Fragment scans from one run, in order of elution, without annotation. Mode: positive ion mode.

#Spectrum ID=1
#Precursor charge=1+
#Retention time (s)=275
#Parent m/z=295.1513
m/z,abundance
56.9221,0.048
72.9731,0.200
81.1100,0.028
85.0201,0.018
91.0270,0.256
102.0590,0.037
123.1150,0.051
143.0560,0.023
145.0920,0.021
201.8950,0.018
202.2081,0.022
216.1680,0.022
225.0020,1.000
226.9180,0.120
//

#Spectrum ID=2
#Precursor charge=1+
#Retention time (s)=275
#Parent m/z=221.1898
m/z,abundance
56.9590,0.042
58.0230,0.061
73.0100,0.855
74.9220,0.030
80.9811,0.030
91.1011,1.000
95.0181,0.100
102.0930,0.040
105.0230,0.038
123.1380,0.059
161.0300,0.060
175.1390,0.032
179.1080,0.049
204.0400,0.033
//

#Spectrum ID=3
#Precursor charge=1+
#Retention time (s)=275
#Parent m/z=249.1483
m/z,abundance
57.0591,0.392
59.0090,0.211
69.0031,0.126
95.0980,0.120
109.1050,0.203
118.0701,0.537
123.1550,0.106
133.0870,0.176
137.0441,0.088
147.1070,0.133
160.0960,0.117
161.0070,1.000
193.1111,0.549
220.8640,0.151
//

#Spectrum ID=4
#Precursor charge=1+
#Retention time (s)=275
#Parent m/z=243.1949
m/z,abundance
43.9141,0.054
56.9510,0.156
62.0010,0.126
67.0030,0.054
84.1031,0.102
85.0460,0.105
95.1180,0.040
102.0260,1.000
123.0581,0.406
128.1380,0.049
143.0080,0.058
145.0170,0.126
193.0350,0.135
202.0000,0.315
//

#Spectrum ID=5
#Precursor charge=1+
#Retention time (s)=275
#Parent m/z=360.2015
m/z,abundance
73.0330,0.132
91.0651,0.137
99.0050,0.765
100.0241,0.533
102.0200,0.391
105.0731,0.141
114.9491,0.324
122.9630,0.130
133.1111,0.115
142.1181,0.255
162.9660,1.000
175.0690,0.118
216.0861,0.240
270.1340,0.117
//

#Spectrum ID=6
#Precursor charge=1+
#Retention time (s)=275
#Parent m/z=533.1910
m/z,abundance
90.9920,0.354
148.9931,0.550
150.0200,0.194
166.9660,0.333
221.0131,0.718
222.2120,0.241
225.0341,1.000
226.0880,0.590
226.9781,0.289
239.1210,0.994
240.0191,0.699
298.9531,0.325
300.0700,0.578
490.1000,0.183
//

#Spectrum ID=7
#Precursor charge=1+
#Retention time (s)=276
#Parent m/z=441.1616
m/z,abundance
90.8730,0.022
98.9720,1.000
102.1180,0.125
119.1410,0.025
123.1230,0.023
127.0700,0.027
140.0060,0.051
159.1100,0.022
184.1810,0.045
199.2290,0.036
244.9561,0.024
315.2410,0.039
341.1480,0.082
352.1270,0.402
//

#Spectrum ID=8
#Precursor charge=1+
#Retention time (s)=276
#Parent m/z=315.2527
m/z,abundance
54.9021,0.500
56.9711,0.423
91.0400,0.709
92.0950,0.348
102.1060,1.000
121.0870,0.338
123.0600,0.369
139.1331,0.532
148.9610,0.426
193.1210,0.422
202.1221,0.292
203.2271,0.333
226.1060,0.373
246.1960,0.281
//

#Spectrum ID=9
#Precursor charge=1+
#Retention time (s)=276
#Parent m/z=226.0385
m/z,abundance
54.9491,1.000
56.9320,0.059
68.9630,0.035
72.9881,0.201
81.0501,0.027
83.0691,0.472
84.9341,0.130
90.8840,0.197
94.9961,0.034
107.1130,0.029
109.0030,0.029
121.0940,0.042
123.0971,0.045
209.0710,0.071
//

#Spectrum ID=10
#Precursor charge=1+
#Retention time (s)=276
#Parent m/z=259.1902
m/z,abundance
56.9820,0.596
57.9260,0.316
95.1061,0.334
101.0250,0.470
110.9170,0.368
128.8960,0.563
147.0010,0.329
156.9490,0.307
159.0340,1.000
175.1150,0.723
182.8870,0.347
215.0160,0.892
230.9680,0.387
241.1290,0.368
//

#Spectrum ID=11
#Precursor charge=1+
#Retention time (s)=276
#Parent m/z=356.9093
m/z,abundance
73.0320,0.109
90.9501,1.000
98.9951,0.111
201.8950,0.064
216.0740,0.135
220.8590,0.648
233.9951,0.059
249.9460,0.084
271.1530,0.061
284.9030,0.081
286.0651,0.083
286.9780,0.492
338.9751,0.061
341.0301,0.087
//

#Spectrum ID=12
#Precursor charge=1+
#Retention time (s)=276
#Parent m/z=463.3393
m/z,abundance
72.9121,0.152
91.0380,0.140
148.9370,0.079
150.0901,0.059
166.8980,0.066
168.0481,0.064
223.2111,0.056
225.0360,0.068
341.9841,0.176
351.3061,0.064
358.9350,0.242
359.3040,0.124
359.9620,1.000
430.0560,0.377
//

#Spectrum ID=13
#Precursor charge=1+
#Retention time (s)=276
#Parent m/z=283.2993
m/z,abundance
54.9740,0.105
56.9870,0.017
88.0871,0.376
142.0681,1.000
//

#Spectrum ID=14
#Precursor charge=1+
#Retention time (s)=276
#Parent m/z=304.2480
m/z,abundance
54.8920,0.041
56.9150,0.041
69.0850,0.461
71.0120,0.035
83.1051,0.050
99.0671,0.104
111.1441,1.000
113.1450,0.182
123.1061,0.046
143.0760,0.037
155.1200,0.031
199.2320,0.065
214.1401,0.027
215.0551,0.070
//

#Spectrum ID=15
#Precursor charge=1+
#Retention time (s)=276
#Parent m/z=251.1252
m/z,abundance
56.9480,0.103
58.9981,1.000
94.9731,0.087
98.9790,0.173
109.0741,0.024
117.0800,0.023
120.0780,0.048
135.1510,0.036
149.0100,0.214
153.0851,0.072
177.0470,0.032
191.1221,0.023
227.9580,0.039
233.0500,0.081
//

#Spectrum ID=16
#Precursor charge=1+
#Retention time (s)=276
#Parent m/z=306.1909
m/z,abundance
54.9630,0.064
68.9840,0.062
71.0470,0.053
73.0390,0.057
81.0520,0.097
99.0141,1.000
113.0161,0.077
164.0720,0.363
164.9850,0.410
182.9030,0.094
184.1410,0.088
202.2400,0.072
228.2311,0.094
288.1400,0.068
//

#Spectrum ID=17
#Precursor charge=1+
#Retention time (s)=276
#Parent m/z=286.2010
m/z,abundance
56.9451,1.000
71.0610,0.308
84.0441,0.183
85.0340,0.517
123.0840,0.265
144.9490,0.776
152.9880,0.252
161.9401,0.290
162.9330,0.316
219.1360,0.218
225.9681,0.160
244.0100,0.345
245.0471,0.347
269.8981,0.210
//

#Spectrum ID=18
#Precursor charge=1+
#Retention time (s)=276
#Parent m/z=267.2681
m/z,abundance
71.0131,0.110
84.9230,0.243
95.0031,0.143
97.0920,0.154
98.8690,0.188
102.9680,0.359
109.0600,0.132
120.9251,0.989
149.0680,0.144
151.0440,0.101
225.9890,0.395
231.0331,0.103
243.9931,1.000
249.1200,0.213
//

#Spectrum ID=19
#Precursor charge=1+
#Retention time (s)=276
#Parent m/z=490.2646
m/z,abundance
71.0401,0.083
83.9631,0.083
99.0290,1.000
123.1340,0.181
246.2940,0.317
286.0560,0.079
327.9661,0.104
349.1970,0.104
390.4611,0.157
401.7041,0.111
406.1940,0.081
419.9000,0.118
420.3060,0.122
436.1660,0.081
//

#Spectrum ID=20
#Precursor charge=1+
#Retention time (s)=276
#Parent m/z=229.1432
m/z,abundance
57.9241,0.119
68.9640,0.157
69.9301,0.196
88.8790,0.813
100.0080,0.687
100.9740,0.780
107.0560,0.141
109.0560,0.205
130.0900,0.094
147.9620,0.233
184.0361,0.234
186.0450,0.333
202.0490,1.000
211.9860,0.319
//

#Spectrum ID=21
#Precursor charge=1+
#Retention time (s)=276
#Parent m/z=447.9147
m/z,abundance
72.9070,0.272
90.9430,0.204
99.0710,1.000
148.8500,0.148
166.8620,0.110
208.9220,0.407
211.0881,0.294
320.9620,0.218
343.9841,0.146
359.8011,0.124
360.7901,0.123
361.7250,0.218
362.0660,0.286
430.0680,0.133
//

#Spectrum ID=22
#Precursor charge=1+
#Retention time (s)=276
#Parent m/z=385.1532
m/z,abundance
70.9450,0.166
72.9680,0.126
90.9090,0.077
101.0240,0.179
111.0590,0.583
129.0010,1.000
147.0300,0.499
149.0651,0.087
226.9671,0.101
239.0041,0.076
242.1430,0.088
247.0540,0.119
285.2280,0.079
354.9750,0.221
//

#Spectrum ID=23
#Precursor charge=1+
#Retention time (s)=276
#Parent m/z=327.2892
m/z,abundance
66.9351,0.038
98.9871,1.000
123.1601,0.065
137.0971,0.044
153.0750,0.127
169.0980,0.037
171.0220,0.052
174.8980,0.168
227.8960,0.056
229.0820,0.050
233.0051,0.309
250.8750,0.054
251.2220,0.099
309.1300,0.052
//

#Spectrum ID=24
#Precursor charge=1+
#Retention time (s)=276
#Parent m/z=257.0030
m/z,abundance
56.9290,0.311
62.0021,0.155
81.0820,0.477
84.0680,0.147
85.0181,0.178
95.0410,0.172
102.0721,1.000
123.1260,0.596
142.0360,0.107
142.9590,0.299
144.9180,0.227
193.1431,0.127
202.0650,0.494
245.0281,0.096
//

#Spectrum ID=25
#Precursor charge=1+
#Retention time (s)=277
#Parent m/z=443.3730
m/z,abundance
73.0481,0.092
90.9610,0.077
149.0630,0.269
166.9170,0.181
200.9901,0.040
203.1171,0.078
216.2201,0.044
221.1550,0.746
239.0630,1.000
281.2060,0.037
284.9760,0.153
299.0171,0.186
336.2271,0.119
355.0690,0.149
//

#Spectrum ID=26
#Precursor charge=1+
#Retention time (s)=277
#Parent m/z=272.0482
m/z,abundance
56.9250,0.265
57.9411,0.459
71.0401,0.150
81.0830,0.178
89.0530,0.131
102.0961,0.170
104.0290,0.122
123.1020,0.260
143.1301,0.199
153.0500,0.128
164.0010,1.000
189.9000,0.177
202.1340,0.155
212.0330,0.148
//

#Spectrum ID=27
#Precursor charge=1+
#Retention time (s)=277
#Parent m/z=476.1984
m/z,abundance
149.0890,0.375
167.9381,0.372
221.9960,0.354
226.0111,0.492
227.1230,0.560
228.0301,0.419
239.0560,0.541
239.8420,1.000
241.1050,0.458
297.0460,0.374
297.9200,0.408
300.0860,0.399
302.0800,0.770
372.0591,0.934
//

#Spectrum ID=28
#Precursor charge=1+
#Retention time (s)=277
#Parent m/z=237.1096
m/z,abundance
54.9840,0.514
56.9911,0.791
58.9960,1.000
68.9580,0.594
90.9491,0.830
93.1050,0.535
105.0160,0.479
121.0670,0.683
135.1250,0.587
137.0620,0.646
160.9680,0.709
179.0690,0.468
219.0640,0.545
220.0890,0.597
//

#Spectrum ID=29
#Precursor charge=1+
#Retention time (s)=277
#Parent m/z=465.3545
m/z,abundance
72.9640,0.149
91.0080,0.237
124.0091,0.140
171.1851,0.147
222.9681,0.156
342.0610,0.134
343.0130,0.106
344.0600,0.188
360.0260,0.191
361.0510,0.710
361.9690,1.000
362.6870,0.135
432.0941,0.476
447.1090,0.120
//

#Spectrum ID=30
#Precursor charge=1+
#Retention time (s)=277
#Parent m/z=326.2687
m/z,abundance
57.0320,0.282
58.9991,1.000
69.1011,0.136
82.9151,0.119
85.0540,0.148
88.9940,0.160
111.0251,0.117
117.0030,0.088
121.0930,0.304
164.1060,0.090
165.2030,0.170
175.0341,0.124
183.0830,0.262
234.0790,0.086
//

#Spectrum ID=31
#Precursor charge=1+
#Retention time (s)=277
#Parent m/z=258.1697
m/z,abundance
54.9170,0.237
57.9081,0.304
95.0950,0.405
99.0350,0.295
101.0050,0.266
129.1060,0.438
147.1440,0.231
159.0000,1.000
166.8650,0.264
185.1321,0.272
212.9580,0.237
215.0060,0.716
216.9740,0.224
241.0350,0.359
//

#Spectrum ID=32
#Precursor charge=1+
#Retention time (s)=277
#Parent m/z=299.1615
m/z,abundance
54.9070,0.604
81.0140,0.337
82.9940,0.527
85.0150,0.252
91.0390,0.337
95.0300,0.466
99.1011,0.304
109.1210,0.375
113.0410,0.300
158.1401,0.298
227.0390,0.313
229.0121,0.536
281.0210,1.000
282.9501,0.602
//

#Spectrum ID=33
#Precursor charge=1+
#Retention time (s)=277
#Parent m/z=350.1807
m/z,abundance
56.9530,0.250
99.0060,0.325
143.0391,0.475
145.0620,0.235
147.1250,0.462
148.0531,1.000
149.0061,0.232
159.0291,0.277
164.0060,0.371
202.0690,0.660
216.1480,0.768
226.9551,0.301
229.9700,0.393
243.1070,0.275
//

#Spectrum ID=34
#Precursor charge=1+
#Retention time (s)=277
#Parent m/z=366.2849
m/z,abundance
56.9531,1.000
58.9400,0.803
68.9690,0.152
71.0900,0.252
83.0400,0.150
99.0301,0.303
101.0861,0.905
156.9980,0.278
164.0100,0.196
210.8531,0.181
267.2030,0.157
278.2300,0.162
304.9111,0.166
348.2820,0.213
//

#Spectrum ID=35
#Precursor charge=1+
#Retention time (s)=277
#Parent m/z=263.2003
m/z,abundance
56.9700,0.594
64.9820,0.469
81.0820,0.518
94.9861,1.000
121.1040,0.610
136.9970,0.878
145.0141,0.466
161.0650,0.500
203.0280,0.737
209.0050,0.451
216.9580,0.507
218.9480,0.539
234.9000,0.490
245.1611,0.711
//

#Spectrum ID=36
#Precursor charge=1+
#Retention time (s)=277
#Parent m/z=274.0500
m/z,abundance
56.9380,0.083
97.0271,0.085
142.0430,0.086
164.0670,0.335
192.0980,0.097
195.0710,0.087
200.0440,0.105
201.9700,1.000
202.9440,0.085
212.2080,0.150
215.8721,0.090
220.0041,0.987
232.7670,0.093
256.1060,0.145
//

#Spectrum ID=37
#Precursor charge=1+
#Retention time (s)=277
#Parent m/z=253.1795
m/z,abundance
56.9460,0.371
86.8871,0.436
90.9191,0.384
94.9271,0.523
145.0811,0.416
151.9920,0.389
159.0860,0.432
161.1031,0.716
172.0050,0.343
180.2030,0.443
226.0231,1.000
229.8821,0.927
230.9370,0.369
236.0180,0.642
//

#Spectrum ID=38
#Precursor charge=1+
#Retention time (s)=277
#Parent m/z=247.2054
m/z,abundance
54.9620,0.081
56.9151,0.057
71.0630,0.041
85.9840,0.061
100.0511,0.289
106.9921,0.040
109.0831,0.063
121.1121,0.041
148.9380,0.062
163.0330,0.035
173.1041,0.046
174.9851,0.089
219.1790,0.075
224.0350,1.000
//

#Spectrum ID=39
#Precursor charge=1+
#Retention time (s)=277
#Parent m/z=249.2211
m/z,abundance
56.9500,0.386
58.9330,0.253
68.9700,0.151
94.9960,0.155
109.0610,0.172
117.0051,0.132
118.0700,0.460
119.1411,0.161
133.0390,0.147
137.0070,0.271
161.0790,1.000
174.9860,0.254
189.0320,0.195
193.0890,0.857
//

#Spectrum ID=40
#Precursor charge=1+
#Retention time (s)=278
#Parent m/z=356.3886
m/z,abundance
56.9810,0.240
69.0001,0.074
73.0121,0.337
73.9520,0.165
91.0240,0.350
161.0370,0.118
164.9621,0.079
177.0640,0.107
249.1441,0.084
253.0331,0.121
268.9801,0.147
269.9140,0.152
284.9910,0.219
285.9110,1.000
//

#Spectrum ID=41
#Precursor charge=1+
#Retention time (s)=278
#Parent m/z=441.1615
m/z,abundance
81.0651,0.105
99.1340,0.283
100.0630,0.108
123.1430,0.389
184.1150,0.230
202.0950,0.350
216.0640,0.536
234.2201,0.233
284.1581,0.119
285.2031,0.317
335.0660,1.000
353.0920,0.129
391.8011,0.118
392.2370,0.216
//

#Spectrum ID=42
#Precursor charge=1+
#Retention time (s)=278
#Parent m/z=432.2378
m/z,abundance
56.9120,0.214
69.0390,0.140
70.9940,0.429
72.8841,0.149
83.0130,0.089
85.0670,0.158
99.0061,1.000
119.1441,0.469
148.9410,0.604
210.9391,0.226
310.0560,0.421
320.9110,0.113
363.1790,0.115
403.0990,0.102
//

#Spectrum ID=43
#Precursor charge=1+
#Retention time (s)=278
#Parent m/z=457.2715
m/z,abundance
102.1131,1.000
184.0681,0.183
202.0010,0.273
234.1441,0.200
245.2000,0.122
245.9191,0.153
246.3090,0.420
246.8870,0.108
284.1380,0.213
285.1820,0.410
306.3000,0.141
335.2171,0.264
387.2491,0.113
407.2040,0.557
//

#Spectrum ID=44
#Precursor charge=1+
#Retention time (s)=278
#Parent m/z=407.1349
m/z,abundance
102.1100,1.000
123.1360,0.667
146.1581,0.295
201.9271,0.314
256.8730,0.343
270.8311,0.312
272.0491,0.215
284.7550,0.330
291.2801,0.211
303.8791,0.217
307.2330,0.246
339.7180,0.216
357.0630,0.314
388.8990,0.254
//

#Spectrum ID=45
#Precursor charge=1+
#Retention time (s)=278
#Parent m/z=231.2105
m/z,abundance
56.9721,0.584
80.9731,0.544
95.0210,0.535
105.0871,0.485
106.9660,0.604
121.1530,0.700
123.0861,0.589
148.9460,0.487
171.1650,0.534
173.1130,0.599
174.8411,0.570
175.1510,0.474
203.0551,0.820
213.0131,1.000
//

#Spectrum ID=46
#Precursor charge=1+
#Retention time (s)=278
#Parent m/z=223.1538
m/z,abundance
44.9021,0.032
54.9260,0.029
72.9970,0.153
74.9930,0.048
91.0861,0.145
93.0850,0.087
95.0920,0.026
100.1360,0.037
123.0260,0.032
135.1400,0.032
149.0341,1.000
176.9790,0.048
204.9520,0.073
208.9570,0.054
//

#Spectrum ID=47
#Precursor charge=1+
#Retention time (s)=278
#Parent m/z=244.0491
m/z,abundance
55.0070,0.780
56.9580,0.116
72.9850,0.240
80.9900,0.083
83.0701,1.000
85.0400,0.694
102.1180,0.286
102.9850,0.209
123.0860,0.106
144.0810,0.096
159.9620,0.243
164.0851,0.181
215.9570,0.084
226.0611,0.348
//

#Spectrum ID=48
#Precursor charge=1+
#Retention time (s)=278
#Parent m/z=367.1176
m/z,abundance
56.9651,0.011
84.9761,0.160
90.9780,0.013
225.9940,0.530
244.0280,1.000
245.9690,0.013
261.3060,0.010
262.1420,0.046
298.8490,0.013
320.8680,0.012
//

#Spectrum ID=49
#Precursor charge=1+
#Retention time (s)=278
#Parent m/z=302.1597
m/z,abundance
54.9050,0.076
56.9550,0.045
57.9830,0.071
61.9230,0.073
80.9810,0.061
85.0690,0.049
99.0061,1.000
102.1060,0.692
123.1370,0.296
141.1030,0.083
162.1050,0.086
202.0350,0.274
212.9030,0.052
213.2260,0.100
//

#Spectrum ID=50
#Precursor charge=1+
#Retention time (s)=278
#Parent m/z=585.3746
m/z,abundance
123.0461,0.493
184.1331,0.925
202.0360,1.000
284.0061,0.636
298.2330,0.160
302.2841,0.171
385.2050,0.262
401.9170,0.229
408.2171,0.181
449.4170,0.220
454.1480,0.165
467.3010,0.392
485.2610,0.655
508.0730,0.163
//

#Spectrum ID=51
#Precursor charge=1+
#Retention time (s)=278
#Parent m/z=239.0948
m/z,abundance
57.0350,0.338
73.0351,0.296
73.9700,0.246
86.0850,0.827
91.1031,0.501
92.0411,0.275
98.9370,0.555
104.0600,0.338
117.0110,0.729
125.0350,0.943
155.8881,0.340
157.9080,0.227
183.9881,0.730
222.0860,1.000
//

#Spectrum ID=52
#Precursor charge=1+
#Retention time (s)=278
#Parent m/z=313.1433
m/z,abundance
54.9841,0.453
56.9690,0.414
81.0231,0.361
90.9870,0.706
91.9781,0.363
102.0861,1.000
121.0930,0.392
123.0540,0.415
139.0591,0.580
149.1370,0.503
193.0261,0.317
203.1860,0.527
226.2141,0.341
246.1310,0.291
//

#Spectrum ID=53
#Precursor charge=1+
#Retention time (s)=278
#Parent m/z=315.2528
m/z,abundance
55.0281,0.035
57.0071,0.051
61.9740,0.026
81.0220,0.046
84.0520,0.026
85.0260,0.077
102.0490,0.285
115.0031,0.028
123.0741,0.098
158.9400,0.174
176.0020,0.225
184.1890,0.059
204.0730,0.025
216.0760,1.000
//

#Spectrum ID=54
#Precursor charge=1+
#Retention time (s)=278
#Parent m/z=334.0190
m/z,abundance
68.9960,0.066
84.9750,0.088
100.9680,0.072
110.9051,0.035
128.8490,0.062
192.9690,0.247
208.9000,0.048
210.8750,1.000
228.1570,0.048
228.9540,0.102
234.2370,0.057
243.8541,0.041
298.1880,0.066
299.0430,0.044
//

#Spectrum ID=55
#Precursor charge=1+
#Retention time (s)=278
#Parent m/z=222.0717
m/z,abundance
56.9530,0.042
73.0171,0.130
75.0481,0.064
90.9810,0.164
93.0990,0.098
95.1210,0.037
100.0611,0.044
107.0570,0.039
108.9771,0.038
121.0881,0.060
148.9921,1.000
177.0180,0.069
205.0670,0.108
209.0020,0.057
//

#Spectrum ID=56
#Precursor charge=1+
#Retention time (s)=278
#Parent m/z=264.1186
m/z,abundance
98.9980,0.127
101.0640,0.263
102.1320,0.120
122.8740,0.140
144.0180,0.141
178.0801,0.113
204.0750,0.716
205.9580,0.117
220.1211,0.099
221.7460,0.196
222.0750,1.000
229.0591,0.136
243.9571,0.129
246.0941,0.253
//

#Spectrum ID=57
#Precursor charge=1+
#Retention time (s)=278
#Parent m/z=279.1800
m/z,abundance
56.9610,0.234
57.9900,0.060
58.9620,0.048
60.9250,0.039
88.0961,0.051
90.8720,0.042
101.0681,0.068
113.0230,0.061
122.9650,0.045
148.9540,1.000
149.9321,0.777
170.9590,0.049
207.1710,0.069
216.1981,0.082
//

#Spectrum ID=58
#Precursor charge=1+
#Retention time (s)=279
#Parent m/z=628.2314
m/z,abundance
148.9280,0.354
221.1340,0.757
221.9410,0.395
223.0500,0.827
224.9431,0.441
225.8110,0.379
227.1100,1.000
228.0161,0.388
239.0651,0.762
239.8201,0.443
241.0441,0.995
296.1110,0.434
298.9821,0.594
371.2231,0.535
//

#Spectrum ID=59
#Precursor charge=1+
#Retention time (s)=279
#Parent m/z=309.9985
m/z,abundance
59.0221,0.685
59.9040,0.101
83.0970,0.111
101.0650,1.000
101.9900,0.130
114.9790,0.069
123.0940,0.105
161.8290,0.070
164.0600,0.298
215.9121,0.074
265.1080,0.068
272.7250,0.080
292.2141,0.083
292.9450,0.069
//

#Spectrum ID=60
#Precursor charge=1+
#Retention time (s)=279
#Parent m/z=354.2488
m/z,abundance
57.0340,0.185
59.0141,0.634
69.0910,0.106
86.9550,1.000
87.9880,0.209
99.0270,0.167
99.9810,0.092
101.1100,0.105
103.1150,0.146
181.0670,0.094
224.9660,0.112
283.2230,0.120
309.1160,0.099
336.1290,0.266
//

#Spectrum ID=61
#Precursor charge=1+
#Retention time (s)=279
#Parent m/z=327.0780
m/z,abundance
72.9480,0.066
81.0720,0.069
84.9851,0.054
99.0090,0.263
123.0870,0.074
143.0191,0.057
153.9490,0.057
171.1170,0.053
174.9360,0.058
202.1350,0.092
221.1320,0.654
225.0350,0.307
226.9540,0.087
239.0910,1.000
//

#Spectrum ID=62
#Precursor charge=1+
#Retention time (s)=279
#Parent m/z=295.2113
m/z,abundance
58.9980,0.021
73.0900,0.231
81.0190,0.021
85.0161,0.017
91.1001,0.248
105.0220,0.015
123.1011,0.049
158.9270,0.023
202.0870,0.025
215.9951,0.020
221.1201,0.013
225.0110,1.000
227.0130,0.141
228.9490,0.017
//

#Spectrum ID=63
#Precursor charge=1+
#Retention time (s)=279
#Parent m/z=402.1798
m/z,abundance
98.9751,1.000
100.0410,0.386
166.9410,0.198
171.0510,0.271
221.0700,0.238
222.0460,0.305
224.9671,0.543
225.9890,0.637
239.0630,0.390
240.0530,0.402
295.1541,0.221
296.0291,0.567
300.0721,0.246
314.3180,0.243
//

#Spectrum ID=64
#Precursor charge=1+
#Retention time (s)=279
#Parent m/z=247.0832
m/z,abundance
55.0281,0.043
85.9681,0.050
97.0870,0.040
100.0210,0.320
102.0010,0.061
107.0390,0.042
116.0740,0.046
149.0840,0.060
168.0050,0.109
175.1461,0.078
203.9240,0.069
219.0220,0.087
224.1111,1.000
247.0871,0.253
//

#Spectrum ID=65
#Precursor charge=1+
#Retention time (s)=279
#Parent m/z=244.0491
m/z,abundance
69.0140,0.516
83.0320,0.112
84.0051,0.158
97.0260,0.122
99.0991,0.156
100.9860,0.129
115.0540,1.000
161.9541,0.360
164.0080,0.446
189.0541,0.117
203.8510,0.221
205.0150,0.180
218.0140,0.217
223.0721,0.235
//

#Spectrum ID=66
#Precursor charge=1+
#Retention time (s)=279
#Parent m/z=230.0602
m/z,abundance
56.9251,0.133
69.0521,0.277
88.9010,0.731
100.0570,1.000
101.1070,0.764
106.9891,0.115
114.0350,0.130
115.1011,0.214
147.9090,0.172
173.9100,0.163
183.9790,0.161
202.0820,0.758
204.2060,0.154
211.9800,0.401
//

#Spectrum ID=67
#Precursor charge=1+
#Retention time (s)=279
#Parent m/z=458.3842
m/z,abundance
102.0890,0.137
109.0781,0.112
127.0510,1.000
152.8680,0.184
181.1191,0.222
185.0071,0.159
199.2240,0.160
202.0561,0.101
203.1181,0.324
307.7180,0.057
336.1870,0.060
337.2151,0.082
351.3080,0.055
398.3500,0.082
//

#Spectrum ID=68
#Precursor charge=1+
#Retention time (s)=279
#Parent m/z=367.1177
m/z,abundance
58.9771,0.079
86.9741,0.049
100.9831,0.877
114.9480,0.063
184.0180,0.075
184.8580,0.049
226.0650,0.524
227.0180,0.670
244.0240,1.000
244.9291,0.966
262.2010,0.110
262.9160,0.037
285.8130,0.040
350.2321,0.071
//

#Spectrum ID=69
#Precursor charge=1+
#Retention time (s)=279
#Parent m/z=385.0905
m/z,abundance
99.1001,0.152
102.0741,1.000
123.1510,0.267
184.1790,0.234
202.1750,0.229
221.1020,0.291
224.9881,0.790
234.1940,0.202
238.9900,0.342
284.1550,0.155
284.7760,0.159
299.0461,0.167
334.8270,0.389
335.3500,0.169
//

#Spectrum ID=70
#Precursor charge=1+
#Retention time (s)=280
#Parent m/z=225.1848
m/z,abundance
54.9170,1.000
56.9680,0.048
66.9320,0.019
69.0220,0.040
78.9540,0.112
81.0561,0.331
83.0280,0.019
95.0880,0.036
99.0861,0.023
105.0630,0.405
109.0650,0.018
146.9790,0.070
196.9180,0.032
208.9850,0.037
//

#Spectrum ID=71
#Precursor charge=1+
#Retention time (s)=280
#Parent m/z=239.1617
m/z,abundance
60.0361,0.282
73.0140,0.381
86.0330,1.000
91.1010,0.602
92.0391,0.287
98.9680,0.683
117.0000,0.413
125.0870,0.421
126.1240,0.284
155.8211,0.258
157.9430,0.709
184.1350,0.721
212.0461,0.350
221.9540,0.871
//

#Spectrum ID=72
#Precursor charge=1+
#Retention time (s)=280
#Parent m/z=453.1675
m/z,abundance
57.0131,0.525
99.1180,0.581
210.9590,1.000
248.9030,0.472
249.2250,0.676
331.0770,0.709
353.2710,0.848
391.1940,0.823
392.3091,0.697
396.8470,0.450
399.9810,0.523
424.1830,0.532
436.0020,0.851
445.0770,0.550
//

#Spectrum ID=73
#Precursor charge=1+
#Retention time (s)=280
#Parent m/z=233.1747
m/z,abundance
54.9120,0.384
57.0320,0.462
58.8900,0.814
84.9750,1.000
95.0170,0.304
96.9970,0.355
99.9690,0.416
105.0460,0.369
121.0190,0.364
134.9861,0.325
159.0770,0.344
187.0771,0.409
205.0840,0.907
215.1751,0.375
//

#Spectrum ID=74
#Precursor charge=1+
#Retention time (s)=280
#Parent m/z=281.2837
m/z,abundance
57.0000,0.696
68.9761,0.192
73.0331,0.641
81.0421,0.159
83.1200,0.201
90.9850,0.395
109.1060,0.213
122.9640,0.174
135.0731,0.222
149.9861,0.177
151.0080,0.384
165.0940,0.150
265.0450,0.343
266.9580,1.000
//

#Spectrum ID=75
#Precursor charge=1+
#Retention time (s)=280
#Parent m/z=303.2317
m/z,abundance
80.9731,0.165
86.0990,0.205
90.8590,0.233
98.9640,1.000
100.0011,0.518
102.1090,0.370
103.1310,0.257
106.9951,0.192
123.9660,0.347
147.0381,0.172
203.0940,0.233
213.1781,0.218
214.0630,0.275
229.2240,0.178
//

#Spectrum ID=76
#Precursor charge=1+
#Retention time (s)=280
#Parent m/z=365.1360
m/z,abundance
58.0111,0.513
81.0051,1.000
102.0710,0.552
123.1090,0.533
142.9850,0.435
149.8520,0.512
193.0980,0.716
201.8840,0.398
202.1930,0.392
242.1841,0.473
265.1481,0.800
296.8870,0.455
314.8390,0.402
329.1680,0.417
//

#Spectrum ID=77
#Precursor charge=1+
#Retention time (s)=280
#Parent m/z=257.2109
m/z,abundance
54.8950,0.294
56.9731,0.615
68.9490,0.245
71.0620,0.260
80.9941,0.587
84.1181,0.204
95.0441,0.281
102.0130,1.000
102.9840,0.228
108.0631,0.225
123.1281,0.802
136.0250,0.247
144.9781,0.244
202.0010,0.410
//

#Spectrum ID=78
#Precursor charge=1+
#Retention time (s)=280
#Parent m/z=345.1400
m/z,abundance
100.0180,0.014
102.0830,0.089
123.1470,0.030
162.0181,0.022
168.9940,0.016
184.0890,0.011
202.2030,0.011
203.0460,0.013
204.0791,0.275
222.0760,1.000
289.0601,0.017
327.0231,0.023
327.3860,0.011
//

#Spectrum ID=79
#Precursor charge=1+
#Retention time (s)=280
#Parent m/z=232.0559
m/z,abundance
54.9450,0.119
91.0790,0.171
99.1240,0.144
100.0771,0.114
150.0311,0.220
174.0260,0.158
175.9530,0.129
185.9191,0.122
193.9340,0.127
204.0610,1.000
206.0290,0.398
208.8581,0.101
222.0950,0.236
230.0350,0.120
//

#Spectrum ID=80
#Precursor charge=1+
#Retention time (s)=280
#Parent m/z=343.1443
m/z,abundance
72.9381,0.139
75.0870,0.043
90.9501,0.103
99.0280,0.054
105.0280,0.092
123.0800,0.094
143.1130,0.099
145.1840,0.054
162.9960,0.214
184.2091,0.038
202.0780,0.580
216.0161,0.052
220.0470,1.000
325.2270,0.035
//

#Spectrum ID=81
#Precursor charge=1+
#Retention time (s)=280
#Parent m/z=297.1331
m/z,abundance
54.9081,0.436
56.9400,0.182
68.9700,0.138
73.0051,0.263
81.0540,0.276
90.9760,0.240
93.0720,0.080
224.9480,0.214
225.2790,0.227
226.0730,0.162
227.0271,1.000
228.9150,0.170
280.9080,0.139
282.9380,0.197
//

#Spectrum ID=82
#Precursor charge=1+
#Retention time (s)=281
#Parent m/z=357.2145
m/z,abundance
72.9600,0.723
91.0141,0.941
99.0161,0.225
123.0690,0.208
143.0670,0.292
158.9870,0.165
202.1690,0.176
216.2330,0.405
221.0240,0.399
250.1600,0.208
271.0510,0.285
284.9641,0.198
286.9900,1.000
339.3810,0.213
//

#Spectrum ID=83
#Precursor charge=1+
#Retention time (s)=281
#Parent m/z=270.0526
m/z,abundance
55.9820,0.081
69.9340,0.074
71.0260,0.238
81.0831,0.136
82.0000,0.067
83.0820,0.102
98.9700,1.000
99.9571,0.557
102.9671,0.140
110.1071,0.077
122.9760,0.061
133.0160,0.063
158.1400,0.317
164.1250,0.251
//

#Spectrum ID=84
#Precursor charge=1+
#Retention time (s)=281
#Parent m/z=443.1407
m/z,abundance
56.9520,0.052
71.0270,0.109
121.0981,0.039
139.1350,0.146
149.0390,0.021
166.9861,0.024
185.0891,0.281
203.0851,1.000
203.7711,0.018
220.8980,0.018
222.0230,0.021
239.0651,0.031
240.0740,0.038
315.2331,0.027
//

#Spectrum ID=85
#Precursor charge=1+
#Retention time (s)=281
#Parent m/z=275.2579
m/z,abundance
56.9660,1.000
70.9560,0.948
81.0140,0.877
94.9800,0.534
96.8950,0.405
107.0540,0.380
123.1420,0.619
135.1390,0.612
147.1250,0.525
161.1010,0.368
202.9591,0.777
215.2200,0.503
229.1030,0.878
231.0290,0.375
//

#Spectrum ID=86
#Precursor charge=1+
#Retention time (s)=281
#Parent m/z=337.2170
m/z,abundance
58.9750,0.156
80.9710,0.171
87.1070,0.162
94.9280,0.067
102.0600,0.233
150.9091,0.058
193.1340,0.136
208.7990,0.059
219.0040,0.079
234.2061,0.053
277.0840,0.070
291.1070,0.086
318.9800,0.118
337.2150,1.000
//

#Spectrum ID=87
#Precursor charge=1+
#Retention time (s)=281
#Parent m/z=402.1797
m/z,abundance
71.0190,1.000
85.0750,0.265
149.1021,0.768
224.1630,0.363
226.0420,0.487
227.0670,0.753
228.1001,0.675
229.8660,0.269
240.0211,0.369
241.1900,0.386
296.1100,0.296
298.1721,0.939
299.8461,0.303
316.1541,0.269
//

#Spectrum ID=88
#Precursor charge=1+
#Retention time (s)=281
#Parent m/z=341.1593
m/z,abundance
54.9710,0.129
56.9990,0.112
73.0330,0.398
73.9471,0.149
91.1291,0.512
92.0460,0.144
99.0170,1.000
100.0520,0.307
200.1330,0.048
286.2020,0.085
324.1291,0.093
325.2811,0.060
325.8470,0.128
326.2210,0.211
//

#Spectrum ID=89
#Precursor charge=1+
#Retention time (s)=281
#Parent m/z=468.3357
m/z,abundance
72.0810,0.147
87.9261,0.349
142.0370,1.000
149.8470,0.104
185.0060,0.165
210.0181,0.129
242.9890,0.111
327.1350,0.151
344.9371,0.184
386.3250,0.183
386.7410,0.136
389.1390,0.109
398.6570,0.104
455.9020,0.141
//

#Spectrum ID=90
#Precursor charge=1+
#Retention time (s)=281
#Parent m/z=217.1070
m/z,abundance
76.9941,0.169
81.0731,0.021
94.9690,1.000
105.0320,0.149
119.0971,0.016
121.1060,0.020
140.9850,0.364
158.9360,0.025
161.0910,0.014
163.0530,0.014
191.1031,0.013
201.0710,0.018
202.0461,0.014
203.0930,0.028
//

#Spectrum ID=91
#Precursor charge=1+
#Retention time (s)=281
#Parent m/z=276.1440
m/z,abundance
56.9301,0.396
81.0121,0.114
109.1381,0.152
123.1350,0.140
133.0110,0.160
156.9711,0.569
159.1340,0.338
161.1121,0.147
179.1220,0.188
183.1071,0.219
219.2161,0.134
221.0871,0.259
235.1640,1.000
259.3080,0.120
//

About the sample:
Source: Homo sapiens
Instrument: Orbitrap Eclipse
Run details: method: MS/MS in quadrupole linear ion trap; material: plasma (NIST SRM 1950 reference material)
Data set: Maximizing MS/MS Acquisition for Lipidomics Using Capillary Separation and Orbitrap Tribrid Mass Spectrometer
